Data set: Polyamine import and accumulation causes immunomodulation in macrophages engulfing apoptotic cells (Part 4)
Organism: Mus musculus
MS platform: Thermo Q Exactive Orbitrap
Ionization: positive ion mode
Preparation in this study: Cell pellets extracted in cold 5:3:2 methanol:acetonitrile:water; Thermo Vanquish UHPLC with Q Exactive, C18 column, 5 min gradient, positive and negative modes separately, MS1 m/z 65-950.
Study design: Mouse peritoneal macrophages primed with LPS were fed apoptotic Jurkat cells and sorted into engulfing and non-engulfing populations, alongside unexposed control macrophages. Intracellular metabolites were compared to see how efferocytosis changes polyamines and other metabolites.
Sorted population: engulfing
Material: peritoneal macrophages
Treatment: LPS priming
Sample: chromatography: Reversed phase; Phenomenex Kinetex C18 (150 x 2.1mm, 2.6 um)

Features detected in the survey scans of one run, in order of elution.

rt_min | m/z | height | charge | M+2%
1.88 | 269.174 | 5.7e4 | - | -
1.89 | 81.045 | 6.4e5 | - | -
1.89 | 140.011 | 5.1e5 | - | -
1.89 | 95.050 | 5.0e5 | - | -
1.89 | 98.985 | 5.0e5 | - | -
1.89 | 468.254 | 4.5e5 | - | -
1.89 | 205.060 | 3.3e5 | - | -
1.89 | 228.135 | 2.7e5 | - | -
1.89 | 167.154 | 2.3e5 | - | -
1.89 | 95.061 | 2.2e5 | - | -
1.89 | 440.222 | 1.1e5 | - | -
1.90 | 155.047 | 4.8e5 | - | -
1.90 | 367.237 | 3.5e5 | 1 | -
1.90 | 525.373 | 2.6e5 | - | -
1.90 | 127.112 | 2.2e5 | - | -
1.90 | 333.333 | 2.2e5 | - | -
1.90 | 129.127 | 1.9e5 | - | -
1.90 | 127.015 | 1.5e5 | - | -
1.90 | 523.357 | 1.0e5 | - | -
1.90 | 258.278 | 8.4e4 | - | -
1.90 | 272.185 | 8.3e4 | - | -
1.90 | 497.341 | 7.3e4 | - | -
1.90 | 79.030 | 6.4e4 | - | -
1.90 | 85.029 | 6.2e4 | - | -
1.90 | 311.184 | 5.6e4 | - | -
1.90 | 216.195 | 1.1e6 | 1 | -
1.90 | 160.042 | 1.5e5 | - | -
1.90 | 195.138 | 1.1e5 | - | -
1.90 | 222.146 | 1.0e5 | - | -
1.90 | 199.169 | 8.8e4 | - | -
1.90 | 367.131 | 8.4e4 | - | -
1.90 | 195.160 | 7.1e4 | - | -
1.90 | 790.557 | 6.8e4 | - | -
1.90 | 141.127 | 6.3e4 | - | -
1.91 | 200.164 | 9.1e5 | - | -
1.91 | 335.105 | 2.4e5 | - | -
1.91 | 162.091 | 2.3e5 | - | -
1.91 | 186.221 | 3.8e5 | - | -
1.91 | 266.172 | 3.0e5 | - | -
1.91 | 466.315 | 2.5e5 | - | -
1.91 | 258.206 | 1.7e5 | - | -
1.91 | 198.185 | 1.7e5 | - | -
1.91 | 232.136 | 1.5e5 | - | -
1.91 | 483.342 | 9.9e4 | - | -
1.91 | 207.123 | 8.0e4 | - | -
1.91 | 786.598 | 7.1e4 | - | -
1.91 | 181.158 | 6.6e4 | - | -
1.91 | 153.077 | 4.9e4 | - | -
1.92 | 289.248 | 1.3e6 | 1 | -
1.92 | 332.330 | 9.6e5 | - | -
1.92 | 245.222 | 3.2e5 | 1 | -
1.92 | 144.138 | 1.8e5 | - | -
1.92 | 810.596 | 8.8e4 | - | -
1.92 | 464.312 | 8.5e4 | - | -
1.92 | 689.557 | 7.5e4 | - | -
1.92 | 384.294 | 7.4e4 | - | -
1.92 | 241.179 | 7.3e4 | - | -
1.92 | 390.247 | 6.7e4 | - | -
1.92 | 152.016 | 6.5e4 | - | -
1.92 | 253.179 | 6.5e4 | - | -
1.92 | 219.056 | 6.2e4 | - | -
1.92 | 785.650 | 6.1e4 | - | -
1.92 | 182.154 | 5.5e4 | - | -
1.92 | 297.242 | 5.0e4 | - | -
1.92 | 283.190 | 4.6e4 | - | -
1.92 | 151.086 | 4.6e4 | - | -
1.92 | 405.283 | 2.6e5 | - | -
1.92 | 387.273 | 2.3e5 | - | -
1.92 | 257.222 | 1.1e5 | - | -
1.92 | 261.253 | 9.7e4 | - | -
1.92 | 733.555 | 9.6e4 | - | -
1.92 | 478.320 | 9.1e4 | - | -
1.92 | 178.122 | 6.6e4 | - | -
1.92 | 303.263 | 6.5e4 | - | -
1.92 | 306.190 | 5.5e4 | - | -
1.92 | 372.273 | 5.0e4 | - | -
1.92 | 227.200 | 4.1e4 | - | -
1.93 | 450.341 | 4.7e5 | 1 | -
1.93 | 422.310 | 3.1e5 | 1 | -
1.93 | 146.980 | 2.9e5 | - | -
1.93 | 292.211 | 1.1e5 | - | -
1.93 | 502.291 | 1.0e5 | - | -
1.93 | 427.266 | 1.0e5 | - | -
1.93 | 179.063 | 9.6e4 | - | -
1.93 | 327.180 | 7.0e4 | - | -
1.93 | 360.237 | 6.7e4 | - | -
1.93 | 247.153 | 6.5e4 | - | -
1.93 | 268.175 | 5.9e4 | - | -
1.93 | 330.263 | 5.5e4 | - | -
1.93 | 230.139 | 5.2e4 | - | -
1.93 | 124.076 | 5.1e4 | - | -
1.93 | 356.242 | 5.1e4 | - | -
1.93 | 364.232 | 4.9e4 | - | -
1.93 | 344.206 | 4.7e4 | - | -
1.93 | 276.216 | 4.5e4 | - | -
1.93 | 215.978 | 4.4e4 | - | -
1.93 | 392.263 | 4.3e4 | - | -
1.93 | 232.190 | 3.0e5 | - | -
1.93 | 130.533 | 2.3e5 | - | -
1.93 | 783.571 | 1.8e5 | - | -
1.93 | 300.216 | 1.3e5 | - | -
1.93 | 762.598 | 1.2e5 | - | -
1.93 | 302.232 | 1.0e5 | - | -
1.93 | 374.253 | 9.4e4 | - | -
1.93 | 192.101 | 8.4e4 | - | -
1.93 | 392.299 | 8.0e4 | - | -
1.93 | 348.237 | 5.9e4 | - | -
1.93 | 241.143 | 4.7e4 | - | -
1.93 | 402.248 | 4.4e4 | - | -
1.94 | 186.131 | 1.8e5 | - | -
1.94 | 274.273 | 1.4e5 | - | -
1.94 | 334.222 | 1.1e5 | - | -
1.94 | 346.258 | 9.9e4 | - | -
1.94 | 256.237 | 9.4e4 | - | -
1.94 | 219.138 | 7.5e4 | - | -
1.94 | 364.268 | 6.5e4 | - | -
1.94 | 151.111 | 6.0e4 | - | -
1.94 | 360.273 | 5.9e4 | - | -
1.94 | 768.551 | 5.8e4 | - | -
1.94 | 328.211 | 5.4e4 | - | -
1.94 | 185.117 | 5.3e4 | - | -
1.94 | 177.148 | 5.0e4 | - | -
1.94 | 257.174 | 5.0e4 | - | -
1.94 | 295.189 | 3.9e4 | - | -
1.94 | 520.338 | 1.1e6 | 1 | -
1.94 | 144.982 | 6.9e5 | - | -
1.94 | 211.180 | 1.6e5 | - | -
1.94 | 255.158 | 1.6e5 | - | -
1.94 | 746.603 | 1.4e5 | - | -
1.94 | 239.163 | 1.4e5 | - | -
1.94 | 237.148 | 1.2e5 | - | -
1.94 | 811.666 | 1.0e5 | - | -
1.94 | 343.285 | 9.9e4 | - | -
1.94 | 216.141 | 9.4e4 | - | -
1.94 | 358.294 | 6.5e4 | - | -
1.94 | 761.586 | 5.7e4 | - | -
1.94 | 344.242 | 5.5e4 | - | -
1.94 | 153.127 | 3.9e4 | - | -
1.95 | 703.573 | 1.3e6 | 1 | 11
1.95 | 788.614 | 6.6e5 | - | -
1.95 | 782.567 | 3.3e5 | - | -
1.95 | 758.568 | 2.1e5 | 1 | -
1.95 | 510.354 | 1.9e5 | 1 | -
1.95 | 374.289 | 1.2e5 | - | -
1.95 | 774.599 | 1.1e5 | 1 | -
1.95 | 197.153 | 1.1e5 | - | -
1.95 | 570.354 | 1.0e5 | - | -
1.95 | 286.200 | 9.9e4 | - | -
1.95 | 482.323 | 9.1e4 | - | -
1.95 | 806.566 | 8.9e4 | - | -
1.95 | 316.247 | 7.7e4 | - | -
1.95 | 360.310 | 7.4e4 | - | -
1.95 | 372.237 | 7.3e4 | - | -
1.95 | 362.216 | 6.9e4 | - | -
1.95 | 311.221 | 6.9e4 | - | -
1.95 | 787.666 | 6.7e4 | - | -
1.95 | 179.143 | 6.7e4 | - | -
1.95 | 191.127 | 5.8e4 | - | -
1.95 | 258.169 | 5.8e4 | - | -
1.95 | 763.601 | 5.6e4 | - | -
1.95 | 78.174 | 4.8e4 | - | -
1.95 | 272.221 | 4.6e4 | - | -
1.95 | 142.142 | 4.5e4 | - | -
1.95 | 156.138 | 4.3e4 | - | -
1.95 | 149.132 | 4.2e4 | - | -
1.95 | 430.388 | 4.0e4 | - | -
1.95 | 752.556 | 3.9e4 | - | -
1.95 | 748.582 | 3.8e4 | - | -
1.95 | 286.237 | 3.6e4 | - | -
1.95 | 73.085 | 3.5e4 | - | -
1.95 | 259.237 | 9.6e5 | 1 | -
1.95 | 338.341 | 3.0e5 | - | -
1.95 | 808.583 | 2.1e5 | - | -
1.95 | 813.682 | 2.1e5 | 1 | -
1.95 | 732.552 | 2.0e5 | - | -
1.95 | 215.164 | 1.4e5 | - | -
1.95 | 236.161 | 1.3e5 | - | -
1.95 | 225.148 | 1.2e5 | - | -
1.95 | 300.289 | 1.2e5 | - | -
1.95 | 706.536 | 8.5e4 | - | -
1.95 | 784.580 | 8.4e4 | - | -
1.95 | 748.526 | 4.8e4 | - | -
1.95 | 275.232 | 4.7e4 | - | -
1.95 | 287.269 | 4.4e4 | - | -
1.95 | 76.041 | 4.0e4 | - | -
1.95 | 281.247 | 3.9e4 | - | -
1.95 | 756.551 | 3.6e4 | - | -
1.96 | 246.242 | 7.6e5 | 1 | -
1.96 | 227.164 | 7.1e5 | 1 | -
1.96 | 209.153 | 2.7e5 | 1 | -
1.96 | 282.278 | 8.8e4 | - | -
1.96 | 352.290 | 7.6e4 | - | -
1.96 | 288.252 | 7.1e4 | - | -
1.96 | 112.520 | 6.5e4 | - | -
1.96 | 814.629 | 5.1e4 | - | -
1.96 | 479.323 | 4.1e4 | - | -
1.96 | 126.103 | 3.2e4 | - | -
1.97 | 789.618 | 3.1e5 | 1 | -
1.97 | 295.226 | 3.0e5 | 1 | -
1.97 | 125.096 | 2.2e5 | - | -
